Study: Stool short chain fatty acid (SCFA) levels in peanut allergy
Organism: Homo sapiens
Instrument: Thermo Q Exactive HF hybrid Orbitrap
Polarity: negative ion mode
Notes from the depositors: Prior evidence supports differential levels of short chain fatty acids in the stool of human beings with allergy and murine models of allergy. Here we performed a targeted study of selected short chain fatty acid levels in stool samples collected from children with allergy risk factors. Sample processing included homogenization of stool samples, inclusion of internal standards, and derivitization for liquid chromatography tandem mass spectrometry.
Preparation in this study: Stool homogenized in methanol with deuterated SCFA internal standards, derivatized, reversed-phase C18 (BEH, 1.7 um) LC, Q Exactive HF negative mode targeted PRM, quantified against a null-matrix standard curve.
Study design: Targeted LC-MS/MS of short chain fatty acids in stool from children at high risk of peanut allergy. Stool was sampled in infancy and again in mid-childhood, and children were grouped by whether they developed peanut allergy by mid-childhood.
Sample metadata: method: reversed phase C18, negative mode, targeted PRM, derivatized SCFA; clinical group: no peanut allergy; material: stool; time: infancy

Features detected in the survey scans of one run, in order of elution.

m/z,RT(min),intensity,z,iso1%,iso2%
159.9382,10.68,4.1e3,-,-,-
309.1709,10.68,2.2e4,1,28,-
364.0452,10.68,6.4e3,-,-,-
232.7638,10.68,6.3e3,-,-,-
409.1326,10.68,5.6e3,-,-,-
363.0060,10.68,5.5e3,-,-,-
332.8466,10.68,4.6e3,-,-,-
329.2335,10.68,4.4e3,-,-,-
265.1809,10.69,5.5e3,-,-,-
377.1584,10.69,5.4e3,-,-,-
378.8496,10.69,5.1e3,-,-,-
309.8702,10.69,4.0e3,-,-,-
341.1428,10.69,4.1e3,-,-,-
246.1638,10.70,4.7e3,-,-,-
209.8333,10.70,4.6e3,-,-,-
248.0799,10.70,4.1e3,-,-,-
174.9964,10.71,5.6e3,-,-,-
185.0812,10.71,4.3e3,-,-,-
319.0799,10.71,4.2e3,-,-,-
173.1175,10.71,4.1e3,-,-,-
171.8311,10.71,6.4e3,-,-,-
260.1826,10.71,4.3e3,-,-,-
288.9532,10.71,4.3e3,-,-,-
236.1038,10.72,5.0e3,-,-,-
186.9333,10.72,4.2e3,-,-,-
214.1072,10.72,4.1e3,-,-,-
207.1022,10.73,1.9e4,-,-,-
235.9904,10.73,9.0e3,-,-,-
325.2880,10.73,5.3e3,-,-,-
157.8712,10.73,5.2e3,-,-,-
257.8566,10.73,4.1e3,-,-,-
188.9325,10.73,3.7e3,-,-,-
269.8937,10.73,3.6e3,-,-,-
152.0218,10.73,4.6e3,-,-,-
248.9186,10.73,4.3e3,-,-,-
327.8591,10.73,4.1e3,-,-,-
314.1517,10.74,6.4e3,-,-,-
255.1511,10.74,1.7e4,-,-,-
322.0658,10.74,1.2e4,-,-,-
154.8976,10.74,3.9e3,-,-,-
204.9364,10.74,3.8e3,-,-,-
171.8309,10.75,5.4e3,-,-,-
336.8561,10.75,3.9e3,-,-,-
462.8797,10.75,3.6e3,-,-,-
229.1443,10.75,1.2e4,-,-,-
179.8916,10.75,4.0e3,-,-,-
268.1919,10.75,3.7e3,-,-,-
196.9463,10.76,1.0e4,-,-,-
379.9220,10.76,3.8e3,-,-,-
287.2228,10.76,3.6e3,-,-,-
211.0971,10.76,1.4e4,-,-,-
393.8497,10.76,4.0e3,-,-,-
325.0806,10.77,6.1e3,-,-,-
447.8085,10.77,3.8e3,-,-,-
427.1372,10.77,8.1e3,-,-,-
160.9146,10.77,4.0e3,-,-,-
343.1753,10.77,3.9e3,-,-,-
364.1129,10.77,1.6e4,-,-,-
411.1602,10.77,6.7e3,-,-,-
347.0105,10.77,5.7e3,-,-,-
296.1253,10.77,4.1e3,-,-,-
314.8509,10.77,4.0e3,-,-,-
286.0965,10.78,1.2e4,-,-,-
318.0264,10.78,9.3e3,-,-,-
313.1156,10.78,7.9e3,-,-,-
171.8311,10.78,6.5e3,-,-,-
345.2073,10.78,6.5e3,-,-,-
157.8715,10.78,6.4e3,-,-,-
315.1813,10.78,4.1e3,-,-,-
436.1012,10.80,1.7e4,1,24,-
328.1669,10.80,3.6e3,-,-,-
357.1743,10.80,1.8e4,1,20,-
171.8307,10.80,6.4e3,-,-,-
392.8696,10.80,4.1e3,-,-,-
273.9234,10.81,3.8e3,-,-,-
235.9903,10.81,9.0e3,-,-,-
330.9586,10.81,7.0e3,-,-,-
207.9840,10.81,3.7e3,-,-,-
482.2047,10.82,1.5e4,1,24,-
316.8912,10.82,5.0e3,-,-,-
201.9318,10.82,4.0e3,-,-,-
171.8311,10.82,6.5e3,-,-,-
150.9819,10.82,3.7e3,-,-,-
185.1176,10.83,6.2e3,-,-,-
157.8712,10.83,4.7e3,-,-,-
246.1638,10.83,4.5e3,-,-,-
323.1503,10.83,4.3e3,-,-,-
436.1992,10.83,4.3e3,-,-,-
312.8592,10.83,3.6e3,-,-,-
483.3330,10.84,6.4e3,-,-,-
457.1661,10.84,4.7e3,-,-,-
366.8749,10.84,3.8e3,-,-,-
341.1428,10.85,4.5e3,-,-,-
174.9965,10.85,5.9e3,-,-,-
393.1357,10.85,3.7e3,-,-,-
204.9364,10.85,3.6e3,-,-,-
343.0796,10.86,1.2e4,-,-,-
445.8318,10.86,3.8e3,-,-,-
314.8509,10.86,3.7e3,-,-,-
237.9446,10.86,3.6e3,-,-,-
